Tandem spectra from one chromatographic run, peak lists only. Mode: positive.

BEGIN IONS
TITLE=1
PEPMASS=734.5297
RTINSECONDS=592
226.9519 100
275.0209 47
320.2563 70
490.2769 53
494.5701 62
508.2885 48
555.3697 46
574.5818 48
718.2935 56
731.0018 78
END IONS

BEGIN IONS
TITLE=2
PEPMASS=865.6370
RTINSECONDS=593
101.0252 67
186.1218 71
187.1658 74
226.9518 97
237.9435 64
320.8634 100
385.3846 63
480.5614 66
734.4575 63
838.4257 64
END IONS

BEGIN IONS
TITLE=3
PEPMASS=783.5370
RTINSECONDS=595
226.9486 38
301.0935 83
469.2833 97
541.3024 39
542.2969 41
597.3551 41
709.4494 84
710.4520 46
780.5095 40
781.5049 100
END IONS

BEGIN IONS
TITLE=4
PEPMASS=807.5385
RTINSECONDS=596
226.9493 42
301.0887 56
373.1089 41
497.3078 100
498.3114 41
569.3314 98
583.3424 41
680.4437 73
789.5200 41
790.5085 47
END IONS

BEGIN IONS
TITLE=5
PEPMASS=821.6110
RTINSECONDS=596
212.0809 56
221.1389 52
226.9520 100
227.0488 63
302.0759 51
362.9280 59
393.3600 54
533.3922 69
818.5851 69
819.4838 64
END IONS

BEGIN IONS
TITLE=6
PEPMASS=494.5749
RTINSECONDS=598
226.9523 100
242.2819 50
288.9268 41
335.8230 52
357.1523 40
362.9372 63
367.6796 59
416.2197 42
425.1334 39
492.5514 52
END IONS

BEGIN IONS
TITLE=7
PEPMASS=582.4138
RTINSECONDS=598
60.0206 75
226.9580 79
279.2625 76
283.3442 66
301.2267 100
301.7242 90
315.0515 72
446.8787 66
579.4122 66
580.4366 81
END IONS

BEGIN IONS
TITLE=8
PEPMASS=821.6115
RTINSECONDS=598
226.9495 100
315.1151 49
378.2746 56
558.3071 48
569.3194 46
628.4463 47
649.3799 44
658.0699 46
774.0079 47
817.5104 73
END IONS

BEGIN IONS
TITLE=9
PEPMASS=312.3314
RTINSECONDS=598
116.1048 7
184.8950 6
195.1727 7
214.2164 6
242.2491 5
312.3279 100
END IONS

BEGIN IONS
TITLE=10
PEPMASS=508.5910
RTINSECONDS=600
226.9524 95
257.3061 75
286.2792 80
369.2111 80
371.1633 80
372.1919 80
476.2851 85
480.5200 82
492.5474 100
505.5399 90
END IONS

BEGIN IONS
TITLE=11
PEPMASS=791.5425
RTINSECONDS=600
313.2817 40
317.2066 27
377.2759 20
497.3058 100
498.3081 39
535.2865 66
536.2864 30
537.2977 35
788.5288 29
789.5137 25
END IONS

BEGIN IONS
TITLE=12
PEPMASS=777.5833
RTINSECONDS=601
230.0031 61
292.2112 56
305.1779 100
316.2988 62
494.2958 56
538.3076 57
653.3702 92
722.4985 58
763.5451 60
775.5422 65
END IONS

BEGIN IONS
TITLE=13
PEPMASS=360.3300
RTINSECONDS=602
90.9780 36
158.9633 32
206.7739 29
214.1058 21
226.9542 100
293.0146 23
314.8742 21
319.1470 22
343.6898 29
358.3672 20
END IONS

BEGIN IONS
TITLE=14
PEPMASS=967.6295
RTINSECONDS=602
226.9503 13
363.9413 9
406.9538 8
494.5666 26
495.3002 100
495.5724 19
496.3021 34
497.3062 8
626.3962 8
767.5590 9
END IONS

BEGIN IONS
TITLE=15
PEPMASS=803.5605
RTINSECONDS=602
413.2641 100
414.2703 58
497.3075 39
498.3016 23
569.3329 17
639.4091 14
681.4212 36
682.4210 20
721.4559 20
761.4806 37
END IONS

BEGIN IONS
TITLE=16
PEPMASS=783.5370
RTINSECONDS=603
185.0435 37
301.0877 100
373.1145 34
385.1775 40
451.3730 62
469.2789 75
541.2961 54
555.3143 32
765.5159 34
781.5358 40
END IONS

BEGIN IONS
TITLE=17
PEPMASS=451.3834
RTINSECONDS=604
125.0975 26
226.9528 26
252.0646 25
290.1395 26
338.3535 41
360.2375 31
393.0836 26
413.2655 100
414.2743 33
434.4715 26
END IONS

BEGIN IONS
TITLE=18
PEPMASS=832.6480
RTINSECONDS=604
226.9504 25
332.1378 13
359.1694 13
360.3184 19
494.5633 21
495.2971 100
496.3073 30
574.2675 15
608.5697 13
767.5316 15
END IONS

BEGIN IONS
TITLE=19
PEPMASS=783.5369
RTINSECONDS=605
301.0869 94
385.1824 100
451.3763 75
469.2752 53
497.3085 43
541.2967 50
555.2987 53
569.3348 75
583.3394 46
781.5306 47
END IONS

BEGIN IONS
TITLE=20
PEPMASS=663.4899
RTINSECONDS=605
184.8927 87
200.9546 49
252.8810 97
311.2924 62
360.3201 44
391.8177 47
456.8344 47
525.8260 48
661.4446 100
661.9476 87
END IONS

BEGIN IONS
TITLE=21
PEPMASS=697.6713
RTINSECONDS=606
158.9669 14
187.8742 7
197.9392 8
288.9168 14
360.3236 100
361.3244 30
362.3303 8
592.8163 8
664.4322 7
695.4326 11
END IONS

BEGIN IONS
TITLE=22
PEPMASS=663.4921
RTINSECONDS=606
155.0715 87
263.1320 84
309.2874 89
319.9073 100
329.1342 82
365.1941 93
413.2552 84
420.2178 87
441.2875 82
661.2968 98
END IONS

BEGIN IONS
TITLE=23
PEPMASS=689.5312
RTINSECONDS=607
163.1483 56
179.1022 62
226.9534 82
464.2693 60
508.3960 64
562.3316 56
672.8916 57
677.8950 65
686.4410 100
687.3181 94
END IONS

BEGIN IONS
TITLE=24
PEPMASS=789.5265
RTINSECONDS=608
203.0514 27
226.9536 41
243.9420 29
430.9280 28
451.3770 37
497.3048 100
533.2737 30
535.2885 39
603.5398 33
787.5659 29
END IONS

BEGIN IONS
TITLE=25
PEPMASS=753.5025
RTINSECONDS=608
122.1064 36
185.1377 35
240.2390 36
242.9267 37
313.2723 62
337.2780 36
413.2636 100
590.4921 59
712.3860 51
750.5068 47
END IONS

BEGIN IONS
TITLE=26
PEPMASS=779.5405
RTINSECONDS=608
285.2417 18
301.0887 22
426.1742 21
469.2750 34
625.3931 20
653.3826 100
654.3830 24
765.5275 21
766.5466 16
777.5770 41
END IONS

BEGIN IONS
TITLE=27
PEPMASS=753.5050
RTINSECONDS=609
202.0732 43
259.2060 61
313.2749 83
325.1606 44
388.8455 44
413.2645 100
456.7450 46
540.8160 41
587.4649 43
710.3784 74
END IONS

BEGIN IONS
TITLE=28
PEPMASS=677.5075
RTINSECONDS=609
215.1663 39
226.9500 49
268.8516 38
296.3066 38
338.3449 38
497.3384 39
509.4508 44
643.4521 44
674.4704 55
675.4745 100
END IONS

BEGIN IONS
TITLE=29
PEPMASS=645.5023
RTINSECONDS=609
173.1329 74
226.9535 100
236.9500 77
244.1656 75
255.7519 75
372.1747 72
430.9211 82
442.9234 72
576.8637 77
642.4259 77
END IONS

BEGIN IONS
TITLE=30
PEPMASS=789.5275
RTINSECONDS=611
226.9529 41
469.2763 66
497.3119 100
498.3051 84
533.2736 53
655.3828 42
685.4355 40
782.8976 46
785.5222 51
786.5359 68
END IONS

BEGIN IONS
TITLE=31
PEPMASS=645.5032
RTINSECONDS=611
232.9086 88
280.2726 83
349.1515 100
414.2587 83
562.3642 86
602.4326 79
613.3937 93
642.4446 95
643.4344 88
643.4929 88
END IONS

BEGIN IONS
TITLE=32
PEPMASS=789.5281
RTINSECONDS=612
226.9500 13
313.2719 24
315.1978 22
497.3070 100
498.3102 25
533.2746 28
534.2783 15
683.4465 13
785.5388 19
786.5348 16
END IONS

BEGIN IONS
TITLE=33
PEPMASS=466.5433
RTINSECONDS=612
230.9119 77
242.2825 79
252.8581 87
254.1412 94
293.1741 79
395.0467 89
398.1734 100
407.0453 92
422.3011 79
460.1754 96
END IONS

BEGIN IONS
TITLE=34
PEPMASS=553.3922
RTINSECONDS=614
155.1087 40
216.9242 52
302.1721 45
464.5135 37
488.8324 43
545.7882 38
550.6273 60
551.3597 66
551.6292 43
553.3850 100
END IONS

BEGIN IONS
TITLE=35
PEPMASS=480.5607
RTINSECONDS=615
188.1495 56
258.2109 60
271.3137 61
279.1242 71
350.2004 57
371.1613 57
437.3494 62
462.7432 60
478.2991 100
479.0305 57
END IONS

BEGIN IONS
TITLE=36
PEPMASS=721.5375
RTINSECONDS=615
184.8856 45
226.9447 100
243.9383 40
294.0463 38
299.2627 41
306.9091 45
430.9208 44
691.5281 36
718.5193 41
719.4725 65
END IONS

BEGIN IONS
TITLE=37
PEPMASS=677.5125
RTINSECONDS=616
185.9613 32
287.1534 31
339.3478 58
404.9124 48
472.9059 44
512.8376 36
645.8508 31
657.5243 38
675.3992 35
675.4756 100
END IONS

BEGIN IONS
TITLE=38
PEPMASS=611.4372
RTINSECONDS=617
151.1097 58
226.8561 57
227.2159 62
240.2106 73
336.9301 73
447.9202 61
568.3061 65
582.3865 58
609.4371 100
609.5254 64
END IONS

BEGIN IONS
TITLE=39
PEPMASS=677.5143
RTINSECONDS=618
199.0907 68
200.9509 46
287.1440 65
404.9136 43
472.8961 44
498.9485 43
551.3461 41
655.5750 40
674.5313 38
675.4740 100
END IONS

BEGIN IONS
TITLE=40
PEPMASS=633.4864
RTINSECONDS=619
158.9648 12
226.9545 56
294.9406 12
362.9272 49
430.9113 100
498.9018 17
566.9006 11
598.4026 11
630.5123 11
631.4448 20
END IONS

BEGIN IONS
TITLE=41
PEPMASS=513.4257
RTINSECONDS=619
142.9403 100
226.9502 80
243.9467 52
258.2131 54
435.5185 52
470.2325 52
487.8139 52
510.3362 83
510.5789 82
511.8386 57
END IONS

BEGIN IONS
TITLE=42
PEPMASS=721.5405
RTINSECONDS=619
232.0882 61
242.2743 58
450.2885 58
463.3452 69
544.8790 78
561.4337 71
638.3906 67
661.5232 71
718.8101 96
719.4907 100
END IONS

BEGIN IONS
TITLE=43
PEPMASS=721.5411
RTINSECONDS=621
57.0124 52
226.9497 100
243.1211 72
444.8880 42
479.9619 42
718.4408 46
718.8155 64
719.4281 58
719.4924 56
719.8182 61
END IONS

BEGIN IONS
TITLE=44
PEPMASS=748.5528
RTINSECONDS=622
215.1836 32
226.9984 47
228.1332 30
313.3374 45
472.9148 31
611.5416 60
681.5941 33
709.5214 100
710.5273 48
711.5252 48
END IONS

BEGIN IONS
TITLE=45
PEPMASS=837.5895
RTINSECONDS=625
199.1745 19
226.9512 100
362.9235 19
430.9177 18
497.3032 22
566.8875 38
636.8879 20
681.4089 25
702.8537 20
766.5004 20
END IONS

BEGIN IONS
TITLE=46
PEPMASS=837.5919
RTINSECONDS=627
157.0242 28
226.9988 100
334.3399 27
363.0013 50
431.0064 44
494.6631 56
495.6642 39
765.6619 26
771.0127 28
835.7118 35
END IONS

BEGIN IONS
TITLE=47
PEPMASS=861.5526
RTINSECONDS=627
168.0416 11
497.4053 15
522.7057 68
523.7046 20
524.7039 12
537.4130 22
604.8959 11
793.7085 100
794.7083 73
795.7287 20
END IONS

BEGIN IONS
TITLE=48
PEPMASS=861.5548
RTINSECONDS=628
227.0453 24
232.9969 17
233.0161 24
497.5198 24
522.8130 30
523.8159 32
793.8702 100
794.8761 58
795.8773 15
816.8542 15
END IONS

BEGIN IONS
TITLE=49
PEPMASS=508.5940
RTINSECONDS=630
142.9680 100
198.0596 36
227.0034 38
235.1714 53
362.3057 47
371.2428 36
385.3006 42
442.3936 42
506.5525 47
506.6807 37
END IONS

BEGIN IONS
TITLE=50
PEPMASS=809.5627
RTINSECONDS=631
362.9221 17
385.1832 19
497.3073 45
681.4161 100
682.4145 38
721.4560 17
722.4514 35
791.5433 17
793.5262 15
807.5052 16
END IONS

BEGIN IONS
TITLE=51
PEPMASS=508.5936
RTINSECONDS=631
142.9384 100
161.1345 19
199.0892 20
226.9476 25
256.2617 25
419.2346 19
439.1461 25
505.2722 20
506.4605 30
506.7448 19
END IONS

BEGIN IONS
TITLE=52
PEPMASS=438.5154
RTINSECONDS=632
183.1589 66
232.9911 93
242.9269 64
270.3123 69
371.1671 100
372.1666 74
375.1978 71
420.3027 67
436.4800 74
436.9457 91
END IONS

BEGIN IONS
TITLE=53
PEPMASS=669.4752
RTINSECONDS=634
226.9510 61
249.1568 38
313.2696 38
362.9243 96
430.9123 48
441.2466 92
469.2758 100
529.3696 45
655.5098 53
666.2089 46
END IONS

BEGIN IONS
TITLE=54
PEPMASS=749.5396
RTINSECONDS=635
164.9176 16
226.9492 19
313.2769 12
494.5653 14
709.3770 100
710.3823 67
711.3770 75
712.3790 41
746.8433 27
747.5620 12
END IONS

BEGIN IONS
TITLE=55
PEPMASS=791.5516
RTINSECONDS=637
158.9620 14
313.2741 16
317.2077 40
362.9271 16
388.8490 15
497.3059 100
498.3089 37
535.2844 37
536.2926 15
789.5278 19
END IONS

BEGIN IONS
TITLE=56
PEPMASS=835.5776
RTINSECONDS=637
226.9496 100
430.9140 23
497.3069 38
566.8812 48
703.4352 48
704.4409 27
709.4529 30
732.4785 24
749.4763 71
833.5722 38
END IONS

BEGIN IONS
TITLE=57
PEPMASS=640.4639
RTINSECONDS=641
215.1528 43
226.9555 77
228.0193 100
283.2661 47
317.2017 45
507.3286 53
526.3599 43
572.4367 42
573.1559 42
637.9638 68
END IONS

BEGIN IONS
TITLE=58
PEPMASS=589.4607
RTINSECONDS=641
141.0521 64
226.9462 78
228.0219 66
250.2581 63
252.8772 99
371.1740 67
385.2404 76
494.5593 100
570.7003 72
587.5483 84
END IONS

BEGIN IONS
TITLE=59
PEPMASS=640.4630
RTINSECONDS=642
226.9516 89
301.2292 71
330.2331 61
336.9203 71
544.6541 70
574.3076 76
611.4728 62
637.9726 68
638.4731 100
638.9598 90
END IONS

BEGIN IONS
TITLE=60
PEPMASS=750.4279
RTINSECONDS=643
226.9500 5
362.9174 5
693.3516 10
695.3489 7
709.3794 100
710.3821 48
711.3774 47
712.3856 13
713.3734 6
748.8532 5
END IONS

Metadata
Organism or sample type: Cyanobacteria
MS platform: maXis
Study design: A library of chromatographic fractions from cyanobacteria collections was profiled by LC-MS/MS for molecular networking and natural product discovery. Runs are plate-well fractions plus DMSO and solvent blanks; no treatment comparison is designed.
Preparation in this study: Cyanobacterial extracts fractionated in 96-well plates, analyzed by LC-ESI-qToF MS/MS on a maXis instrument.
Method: LC-ESI-qToF MS/MS, maXis
Project: Cyanobacteria
Repository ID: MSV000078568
